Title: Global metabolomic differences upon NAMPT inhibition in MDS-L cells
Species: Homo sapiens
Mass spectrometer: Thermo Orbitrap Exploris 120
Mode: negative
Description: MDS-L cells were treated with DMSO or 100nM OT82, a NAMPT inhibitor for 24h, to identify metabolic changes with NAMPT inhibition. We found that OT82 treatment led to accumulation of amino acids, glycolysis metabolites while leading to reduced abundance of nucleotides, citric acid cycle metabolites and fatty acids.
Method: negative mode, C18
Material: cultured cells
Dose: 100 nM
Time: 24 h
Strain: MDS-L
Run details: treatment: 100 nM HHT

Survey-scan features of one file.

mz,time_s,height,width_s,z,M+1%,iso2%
197.082,118,4.3e4,2,-,-,-
485.280,119,1.5e5,2,-,-,-
529.305,119,1.1e5,1,-,-,-
355.176,119,9.4e4,13,-,-,-
449.275,119,7.3e4,2,-,-,-
281.139,119,7.0e4,6,-,-,-
171.048,119,5.5e4,10,-,-,-
413.218,119,9.7e4,4,-,-,-
333.156,119,8.7e4,5,-,-,-
311.150,119,6.3e4,5,-,-,-
369.192,119,6.3e4,10,-,-,-
463.291,119,5.7e4,2,-,-,-
838.596,119,3.5e4,4,-,-,-
407.187,119,1.8e5,3,-,-,-
415.197,119,1.4e5,9,-,-,-
415.234,119,8.7e4,8,-,-,-
573.330,119,6.3e4,1,-,-,-
566.347,119,5.3e4,2,-,-,-
411.202,119,4.5e4,5,-,-,-
653.302,120,1.9e5,2,1,25,-
329.153,120,1.3e5,2,-,-,-
599.320,120,1.2e5,2,-,-,-
856.511,120,1.0e5,12,-,-,-
248.080,120,1.0e5,12,-,-,-
221.155,120,7.8e4,2,-,-,-
452.278,120,7.6e4,3,-,-,-
397.158,120,1.5e5,2,-,-,-
315.051,120,1.4e5,2,-,-,-
236.105,120,1.1e5,1,-,-,-
497.129,120,1.1e5,10,-,-,-
136.863,120,9.6e4,4,-,-,-
580.362,120,8.5e4,5,-,-,-
411.242,120,6.6e4,1,-,-,-
499.126,120,5.5e4,2,-,-,-
857.675,120,5.0e4,5,-,-,-
463.265,120,2.0e5,5,-,-,-
343.213,120,1.3e5,5,-,-,-
291.160,120,7.7e4,3,-,-,-
161.936,120,4.2e4,5,-,-,-
669.296,120,1.8e5,1,1,45,-
